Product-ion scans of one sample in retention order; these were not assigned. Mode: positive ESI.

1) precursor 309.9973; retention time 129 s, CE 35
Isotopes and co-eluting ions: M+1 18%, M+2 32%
mass	RA
176.960	0.07
201.940	0.08
204.011	0.18
208.133	0.04
209.085	0.06
210.106	0.03
211.039	0.04
240.026	0.03
244.063	0.26
245.025	0.06
246.053	0.58
247.094	0.09
267.925	0.56
282.040	1.00

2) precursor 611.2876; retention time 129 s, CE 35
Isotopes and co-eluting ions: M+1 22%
mass	RA
195.140	0.14
196.213	0.06
366.234	0.10
369.185	0.11
397.249	0.42
398.264	0.96
399.253	0.22
436.243	0.07
437.183	0.14
448.276	0.40
449.245	1.00
450.188	0.28
578.260	0.29
579.276	0.11

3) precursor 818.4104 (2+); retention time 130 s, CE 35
mass	RA
472.160	0.11
666.052	0.14
680.015	0.63
736.291	0.45
736.968	0.27
744.484	0.15
778.126	0.52
786.581	1.00
801.013	0.19
994.401	0.14
1065.420	0.19
1164.475	0.41
1165.634	0.22
1221.389	0.16

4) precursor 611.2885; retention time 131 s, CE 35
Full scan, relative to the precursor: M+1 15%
mass	RA
195.082	0.13
236.248	0.06
366.209	0.12
369.211	0.08
397.193	0.42
398.198	0.89
399.261	0.24
436.262	0.08
437.223	0.12
448.231	0.37
449.207	1.00
450.140	0.32
578.294	0.25
579.349	0.13

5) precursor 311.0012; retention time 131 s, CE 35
mass	RA
201.923	0.06
202.998	0.06
204.006	0.09
205.115	0.14
210.077	0.06
244.211	0.06
245.071	0.28
246.092	0.19
247.055	0.62
248.119	0.08
267.990	0.20
268.973	0.40
282.034	0.25
282.983	1.00

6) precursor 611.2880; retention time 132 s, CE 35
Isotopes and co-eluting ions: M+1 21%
mass	RA
195.113	0.14
196.110	0.07
366.269	0.12
369.239	0.10
397.305	0.40
398.296	0.86
399.355	0.28
436.256	0.08
437.231	0.13
448.259	0.45
449.235	1.00
450.191	0.31
578.305	0.25
579.264	0.12

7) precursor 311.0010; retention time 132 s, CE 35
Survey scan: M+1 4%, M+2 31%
mass	RA
203.059	0.07
204.008	0.08
205.044	0.12
209.051	0.06
210.150	0.05
244.168	0.06
245.083	0.25
246.075	0.12
247.065	0.56
248.008	0.07
267.936	0.18
269.047	0.45
281.925	0.14
283.003	1.00

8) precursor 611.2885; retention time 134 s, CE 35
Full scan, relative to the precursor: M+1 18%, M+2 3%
mass	RA
195.064	0.14
236.218	0.07
366.221	0.11
369.221	0.09
397.243	0.40
398.257	0.82
399.261	0.33
436.219	0.08
437.177	0.14
448.241	0.38
449.218	1.00
450.235	0.38
578.234	0.28
579.218	0.15

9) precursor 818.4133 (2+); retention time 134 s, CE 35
mass	RA
665.772	0.11
680.017	0.55
722.529	0.13
736.323	0.56
736.978	0.20
744.154	0.14
777.990	0.54
786.567	1.00
801.104	0.16
1065.484	0.19
1066.558	0.11
1164.542	0.46
1165.594	0.21
1221.518	0.16

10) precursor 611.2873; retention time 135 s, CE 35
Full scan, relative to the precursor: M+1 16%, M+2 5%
mass	RA
195.118	0.14
196.143	0.07
366.233	0.12
369.213	0.09
397.225	0.42
398.211	1.00
399.314	0.16
436.267	0.08
437.185	0.12
448.248	0.40
449.217	0.97
450.179	0.18
578.230	0.30
579.266	0.08

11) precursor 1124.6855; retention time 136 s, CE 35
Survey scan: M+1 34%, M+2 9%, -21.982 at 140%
mass	RA
863.416	0.03
864.453	0.02
994.577	0.06
995.644	0.06
1037.584	0.03
1038.658	0.04
1062.792	0.02
1065.650	0.78
1066.610	1.00
1067.623	0.03
1095.607	0.03
1096.703	0.03
1105.658	0.17
1106.608	0.25

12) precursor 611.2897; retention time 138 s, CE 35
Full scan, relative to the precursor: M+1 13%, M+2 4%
mass	RA
195.114	0.14
196.223	0.07
366.220	0.13
369.210	0.10
397.218	0.46
398.231	0.96
399.249	0.18
436.163	0.07
437.128	0.14
448.192	0.47
449.216	1.00
450.196	0.23
578.232	0.32
579.348	0.09

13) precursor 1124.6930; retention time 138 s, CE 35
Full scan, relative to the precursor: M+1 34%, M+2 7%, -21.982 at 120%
mass	RA
863.512	0.01
864.594	0.02
899.637	0.01
949.664	0.01
994.647	0.01
995.584	0.08
1038.610	0.04
1062.763	0.01
1065.738	0.20
1066.595	1.00
1067.554	0.03
1096.759	0.03
1106.108	0.08
1106.719	0.19

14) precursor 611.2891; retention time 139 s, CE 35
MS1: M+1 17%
mass	RA
195.112	0.14
196.185	0.09
366.270	0.11
369.214	0.09
397.223	0.40
398.241	0.93
399.240	0.28
436.160	0.08
437.191	0.14
448.206	0.37
449.206	1.00
450.255	0.29
578.272	0.28
579.284	0.13

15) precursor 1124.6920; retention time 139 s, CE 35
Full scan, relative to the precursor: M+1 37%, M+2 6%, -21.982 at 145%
mass	RA
863.573	0.02
864.584	0.02
994.530	0.05
995.666	0.07
1037.584	0.02
1038.640	0.03
1062.613	0.02
1065.627	0.63
1066.622	1.00
1067.718	0.03
1095.587	0.02
1096.660	0.04
1105.621	0.15
1106.657	0.25

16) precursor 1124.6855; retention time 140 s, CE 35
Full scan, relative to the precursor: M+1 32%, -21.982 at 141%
mass	RA
863.451	0.01
864.457	0.02
899.603	0.02
949.522	0.01
994.747	0.03
995.641	0.07
1038.617	0.03
1065.584	0.29
1066.551	1.00
1067.529	0.02
1095.627	0.01
1096.606	0.04
1105.771	0.10
1106.702	0.22

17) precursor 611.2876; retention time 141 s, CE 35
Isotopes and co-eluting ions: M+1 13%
mass	RA
195.082	0.13
236.161	0.06
366.176	0.12
369.209	0.09
397.212	0.35
398.206	0.79
399.312	0.27
436.237	0.07
437.178	0.13
448.191	0.40
449.181	1.00
450.195	0.34
578.212	0.25
579.199	0.14

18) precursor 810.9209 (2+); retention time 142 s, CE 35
mass	RA
666.002	0.15
679.798	0.25
680.447	0.31
722.446	0.04
727.712	0.04
736.586	1.00
737.470	0.08
788.060	0.17
793.139	0.05
1065.402	0.04
1066.481	0.03
1164.474	0.15
1165.539	0.08
1221.571	0.06

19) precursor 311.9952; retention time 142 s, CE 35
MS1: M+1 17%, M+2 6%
mass	RA
177.054	0.05
179.000	0.03
204.108	0.18
205.989	0.08
209.149	0.03
210.111	0.05
211.061	0.05
246.115	0.54
247.111	0.11
248.035	0.25
248.987	0.05
269.085	0.03
270.039	0.47
283.934	1.00

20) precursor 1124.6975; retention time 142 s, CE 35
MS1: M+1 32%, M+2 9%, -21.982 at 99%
mass	RA
864.515	0.02
899.363	0.02
949.447	0.01
994.819	0.03
995.600	0.08
1038.589	0.05
1062.742	0.02
1066.089	0.52
1066.701	1.00
1067.686	0.04
1096.139	0.02
1096.771	0.04
1106.571	0.37
1107.719	0.01

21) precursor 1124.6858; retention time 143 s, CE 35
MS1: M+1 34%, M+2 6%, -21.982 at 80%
mass	RA
863.491	0.02
864.551	0.02
898.555	0.02
994.604	0.05
995.587	0.06
1037.604	0.02
1038.591	0.04
1062.759	0.02
1065.640	0.62
1066.581	1.00
1095.655	0.02
1096.620	0.03
1105.622	0.14
1106.605	0.27

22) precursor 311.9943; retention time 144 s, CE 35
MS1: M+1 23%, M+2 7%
mass	RA
177.056	0.05
204.062	0.20
206.008	0.10
209.122	0.04
210.175	0.05
211.150	0.06
241.892	0.04
246.032	0.59
247.117	0.12
248.140	0.32
249.081	0.05
269.857	0.57
283.200	0.14
284.032	1.00

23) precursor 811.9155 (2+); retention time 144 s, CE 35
mass	RA
666.301	0.15
680.266	0.48
681.025	0.20
722.881	0.14
736.792	1.00
737.506	0.37
788.339	0.19
789.096	0.11
793.684	0.11
1066.501	0.07
1164.473	0.07
1165.533	0.20
1166.541	0.08
1222.527	0.08

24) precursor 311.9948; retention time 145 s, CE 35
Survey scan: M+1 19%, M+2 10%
mass	RA
177.018	0.07
204.052	0.21
206.031	0.10
209.243	0.06
210.147	0.05
211.174	0.07
245.092	0.06
246.059	0.60
247.061	0.15
248.019	0.33
249.121	0.03
269.951	0.55
283.209	0.17
284.050	1.00

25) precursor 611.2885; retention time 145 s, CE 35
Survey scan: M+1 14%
mass	RA
195.130	0.13
196.196	0.07
366.219	0.12
369.203	0.11
397.256	0.39
398.287	0.92
399.309	0.21
436.187	0.07
437.215	0.16
448.215	0.38
449.237	1.00
450.221	0.23
578.299	0.28
579.342	0.10

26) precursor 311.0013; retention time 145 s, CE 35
mass	RA
203.002	0.07
203.977	0.09
205.034	0.16
209.170	0.06
210.206	0.07
244.045	0.05
245.017	0.30
246.063	0.15
247.080	0.62
248.150	0.09
267.964	0.19
268.969	0.43
282.066	0.24
282.980	1.00

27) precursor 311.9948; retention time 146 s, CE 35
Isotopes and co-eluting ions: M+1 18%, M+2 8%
mass	RA
176.984	0.05
179.124	0.03
204.068	0.20
206.040	0.09
210.170	0.04
211.081	0.06
245.107	0.03
246.063	0.62
247.122	0.15
248.046	0.29
249.124	0.03
269.968	0.55
283.265	0.13
284.093	1.00

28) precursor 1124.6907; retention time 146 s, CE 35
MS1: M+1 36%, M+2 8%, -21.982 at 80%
mass	RA
863.528	0.03
864.624	0.02
899.577	0.02
994.560	0.07
995.526	0.08
1037.640	0.02
1038.624	0.04
1065.651	0.75
1066.598	1.00
1067.575	0.03
1095.632	0.02
1096.629	0.04
1105.675	0.16
1106.649	0.23

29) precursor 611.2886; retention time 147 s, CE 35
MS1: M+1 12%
mass	RA
195.080	0.11
366.287	0.10
367.254	0.05
368.253	0.06
369.223	0.08
397.332	0.44
398.300	0.65
399.304	0.29
437.209	0.10
448.251	0.34
449.221	1.00
450.197	0.38
578.244	0.22
579.279	0.15

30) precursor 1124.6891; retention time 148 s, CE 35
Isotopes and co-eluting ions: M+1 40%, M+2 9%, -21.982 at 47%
mass	RA
863.499	0.02
864.642	0.02
994.486	0.05
995.560	0.06
1037.581	0.02
1038.683	0.03
1062.639	0.02
1065.637	0.60
1066.610	1.00
1067.623	0.03
1095.684	0.02
1096.646	0.03
1105.660	0.13
1106.631	0.25

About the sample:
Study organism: Brassica oleracea var. capitata
Acquired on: LTQ-FT (Thermo Fisher Scientific)
Sample: cultivar: K7-705; tissue: leaf; organism: Brassica oleracea var. capitata
Project: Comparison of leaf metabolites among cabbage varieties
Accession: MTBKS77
